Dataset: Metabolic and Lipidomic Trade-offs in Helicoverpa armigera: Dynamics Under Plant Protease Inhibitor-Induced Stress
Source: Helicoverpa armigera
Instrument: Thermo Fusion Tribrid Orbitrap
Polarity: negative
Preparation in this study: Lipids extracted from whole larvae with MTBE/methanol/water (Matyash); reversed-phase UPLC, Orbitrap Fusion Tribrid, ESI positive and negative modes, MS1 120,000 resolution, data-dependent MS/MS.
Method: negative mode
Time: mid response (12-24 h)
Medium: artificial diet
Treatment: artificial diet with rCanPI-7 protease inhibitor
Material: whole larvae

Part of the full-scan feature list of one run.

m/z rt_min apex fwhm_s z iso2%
481.257 1.63 1.4e4 21 - -
907.466 1.63 1.2e4 11 - -
461.313 1.63 1.1e4 16 - -
626.213 1.66 4.7e4 26 1 -
544.268 1.66 3.2e4 16 1 -
1093.546 1.66 1.9e4 14 - -
589.261 1.66 1.7e4 25 - -
688.182 1.66 1.2e4 25 - -
594.214 1.66 1.0e4 21 - -
788.510 1.69 5.4e4 11 1 -
474.239 1.69 5.2e4 16 1 -
1112.607 1.69 4.5e4 12 1 -
1116.566 1.69 3.3e4 16 1 -
828.487 1.69 2.2e4 11 - -
699.295 1.69 2.1e4 23 - -
832.446 1.69 2.0e4 12 - -
1138.549 1.69 1.8e4 12 1 -
554.284 1.69 1.4e4 16 - -
311.180 1.69 1.2e4 16 - -
636.317 1.69 1.1e4 16 - -
432.225 1.69 1.1e4 11 - -
461.281 1.69 1.0e4 12 - -
423.276 1.69 1.0e4 25 - -
438.264 1.69 8.9e3 11 - -
1037.587 1.72 8.0e4 16 1 22
1070.561 1.72 8.0e4 14 1 25
1017.522 1.72 6.5e4 18 1 23
1059.569 1.72 6.2e4 14 1 27
604.221 1.72 6.0e4 23 - -
971.517 1.72 5.8e4 14 1 24
552.287 1.72 4.8e4 16 - -
417.286 1.72 4.2e4 26 1 -
786.440 1.72 3.8e4 12 1 -
1079.634 1.72 3.4e4 9 1 -
1107.491 1.72 3.0e4 19 1 -
812.547 1.72 2.9e4 11 - -
646.278 1.72 2.8e4 14 - -
572.241 1.72 2.5e4 18 - -
339.255 1.72 2.5e4 25 - -
586.291 1.72 2.4e4 14 - -
